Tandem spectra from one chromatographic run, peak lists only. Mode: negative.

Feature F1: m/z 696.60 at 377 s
126.90, 12; 164.92, 13; 204.92, 11; 206.91, 8; 286.84, 8; 309.84, 17; 310.84, 43; 311.83, 8; 311.84, 16; 312.84, 100; 313.84, 12; 314.83, 13; 476.76, 24; 477.77, 31; 478.76, 88; 479.76, 39; 480.76, 81; 481.76, 13; 482.75, 9

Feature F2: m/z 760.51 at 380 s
126.90, 8; 160.84, 12; 166.92, 10; 310.84, 8; 312.84, 13; 328.85, 8; 329.85, 14; 330.85, 11; 458.76, 20; 459.75, 11; 460.75, 78; 461.75, 16; 462.75, 100; 463.75, 12; 464.74, 16; 678.60, 8; 680.59, 10; 755.72, 9; 760.51, 18

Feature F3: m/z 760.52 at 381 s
126.90, 25; 160.84, 10; 216.83, 14; 311.84, 14; 312.83, 17; 330.85, 22; 379.83, 10; 458.75, 23; 459.75, 18; 460.75, 86; 461.75, 40; 462.75, 100; 463.75, 25; 680.58, 13

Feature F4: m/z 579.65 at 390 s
116.93, 100; 126.90, 72; 334.76, 39

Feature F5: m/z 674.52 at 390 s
116.93, 42; 126.91, 100; 418.73, 35; 498.65, 51

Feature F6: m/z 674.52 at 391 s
126.91, 100; 216.88, 25; 447.98, 28; 496.65, 30; 514.67, 26

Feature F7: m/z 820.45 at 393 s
126.91, 44; 265.15, 23; 401.82, 33; 410.73, 36; 416.84, 44; 436.74, 47; 438.75, 34; 496.77, 52; 498.76, 52; 498.77, 45; 499.78, 25; 500.76, 25; 560.66, 31; 562.66, 63; 564.66, 100; 576.68, 31; 578.69, 31; 602.66, 32; 604.65, 25; 606.65, 25; 656.60, 26; 658.61, 23

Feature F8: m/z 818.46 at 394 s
126.90, 47; 296.92, 13; 399.82, 23; 414.85, 17; 415.85, 13; 416.84, 27; 418.84, 14; 436.76, 18; 494.77, 21; 496.77, 60; 497.78, 20; 498.77, 46; 516.68, 12; 560.66, 22; 562.66, 100; 564.67, 33; 578.69, 19; 604.65, 14

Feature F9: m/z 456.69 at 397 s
126.91, 100; 291.19, 82

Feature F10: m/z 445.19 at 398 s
384.83, 100

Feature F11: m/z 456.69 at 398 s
126.90, 100

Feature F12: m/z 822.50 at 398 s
126.91, 65; 291.20, 15; 292.82, 15; 310.84, 13; 311.84, 18; 312.83, 34; 412.74, 17; 440.74, 19; 498.77, 15; 560.66, 14; 602.66, 17; 603.64, 22; 603.66, 26; 604.66, 100; 605.66, 38; 606.65, 51; 608.65, 15; 820.50, 14; 822.50, 40

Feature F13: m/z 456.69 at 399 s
126.91, 89; 214.91, 100

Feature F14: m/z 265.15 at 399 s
265.15, 100

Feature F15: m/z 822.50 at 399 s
112.99, 17; 126.90, 32; 290.82, 25; 311.85, 21; 412.73, 20; 602.66, 30; 603.64, 18; 603.66, 17; 604.66, 100; 605.66, 30; 606.66, 70; 607.66, 18

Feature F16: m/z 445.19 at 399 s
167.72, 100

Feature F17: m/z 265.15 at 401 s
265.15, 100

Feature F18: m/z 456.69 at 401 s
126.91, 100

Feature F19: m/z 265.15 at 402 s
204.91, 37; 265.15, 100

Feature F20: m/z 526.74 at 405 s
126.90, 100

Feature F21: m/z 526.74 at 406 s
126.90, 100

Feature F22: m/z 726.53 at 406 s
116.93, 7; 126.91, 11; 318.77, 7; 324.92, 8; 324.93, 10; 326.92, 6; 326.93, 10; 339.08, 6; 360.82, 10; 376.84, 7; 386.81, 16; 388.81, 40; 389.81, 7; 390.81, 17; 390.83, 10; 402.85, 41; 403.85, 11; 404.82, 6; 404.84, 100; 405.85, 18; 406.84, 40; 482.77, 12; 484.75, 14; 484.77, 32; 485.78, 6; 486.77, 37; 562.68, 14; 564.68, 11; 566.67, 10; 566.68, 12

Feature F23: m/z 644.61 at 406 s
112.99, 21; 116.93, 100; 126.90, 65

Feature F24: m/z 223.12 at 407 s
180.07, 48; 223.12, 100

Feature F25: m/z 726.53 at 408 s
126.90, 4; 240.75, 4; 264.92, 5; 324.94, 19; 325.92, 6; 325.94, 7; 326.93, 12; 358.82, 4; 360.82, 6; 386.82, 13; 387.82, 4; 388.81, 38; 389.82, 3; 390.81, 19; 391.81, 4; 392.82, 5; 402.84, 52; 403.85, 6; 404.84, 100; 405.84, 15; 406.84, 42; 408.86, 4; 424.75, 3; 428.76, 5; 482.77, 4; 484.77, 37; 485.77, 6; 486.77, 30; 487.76, 4; 488.76, 6; 562.68, 12; 564.68, 24; 566.68, 8; 567.68, 3; 646.61, 5; 693.81, 4

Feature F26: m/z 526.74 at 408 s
126.90, 100; 282.96, 63

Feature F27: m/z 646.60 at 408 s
116.93, 100; 118.93, 40; 126.90, 85

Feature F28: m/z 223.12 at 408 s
156.94, 4; 180.07, 64; 181.07, 9; 223.12, 100

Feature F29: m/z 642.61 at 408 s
112.99, 23; 116.93, 100; 126.91, 24

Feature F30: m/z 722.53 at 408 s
126.90, 9; 250.83, 5; 314.84, 4; 324.94, 17; 326.94, 11; 386.81, 33; 387.82, 7; 388.81, 32; 389.82, 5; 390.81, 11; 390.83, 7; 402.85, 100; 403.85, 18; 404.84, 65; 404.86, 9; 406.84, 5; 406.86, 7; 408.86, 5; 426.76, 8; 482.77, 27; 483.78, 5; 484.77, 35; 486.77, 4; 560.68, 8; 562.68, 26; 563.68, 4; 564.68, 7; 644.60, 7; 660.60, 6; 679.92, 5

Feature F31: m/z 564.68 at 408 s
126.91, 100

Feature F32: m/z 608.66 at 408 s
126.91, 100; 410.19, 29

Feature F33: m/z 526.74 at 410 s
160.84, 100; 282.96, 94; 284.96, 78; 284.98, 94

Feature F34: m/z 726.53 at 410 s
126.91, 10; 323.93, 10; 324.94, 14; 325.92, 6; 325.94, 5; 326.93, 18; 360.82, 9; 386.82, 26; 387.82, 6; 388.81, 73; 389.82, 8; 390.81, 23; 391.81, 5; 402.85, 58; 403.85, 16; 404.84, 100; 405.84, 30; 406.84, 59; 407.83, 5; 407.84, 7; 408.86, 7; 426.75, 6; 428.77, 6; 482.75, 10; 482.77, 13; 484.77, 38; 485.78, 7; 486.77, 60; 487.77, 8; 488.77, 14; 562.68, 17; 563.68, 7; 564.68, 35; 566.68, 24; 625.99, 6; 644.60, 7

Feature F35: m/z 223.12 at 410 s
180.07, 75; 181.07, 4; 181.08, 4; 182.92, 6; 223.10, 4; 223.12, 100

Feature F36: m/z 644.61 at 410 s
116.93, 100; 117.93, 10; 126.91, 30; 182.83, 11

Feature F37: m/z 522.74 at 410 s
174.84, 78; 283.96, 100

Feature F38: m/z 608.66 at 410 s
126.91, 100; 180.83, 38; 182.83, 40; 197.12, 32

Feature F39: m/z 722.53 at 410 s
126.91, 25; 324.94, 13; 337.98, 10; 344.84, 8; 376.85, 8; 386.81, 49; 388.81, 28; 402.84, 70; 403.85, 10; 404.84, 100; 404.86, 13; 406.85, 12; 406.86, 12; 480.76, 6; 482.77, 32; 484.77, 46; 486.77, 13; 560.68, 14; 562.68, 19; 564.68, 11; 599.98, 7; 642.61, 9

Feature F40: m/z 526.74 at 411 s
126.90, 70; 203.04, 100; 284.96, 96; 286.98, 85; 346.87, 96; 364.89, 58

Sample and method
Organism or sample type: Asparagopsis taxiformis
Mass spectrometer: Bruker timsTOF
Time: Summer
Sampling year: 2021
Material: gametophyte thalli
Sample: temp: 29
Data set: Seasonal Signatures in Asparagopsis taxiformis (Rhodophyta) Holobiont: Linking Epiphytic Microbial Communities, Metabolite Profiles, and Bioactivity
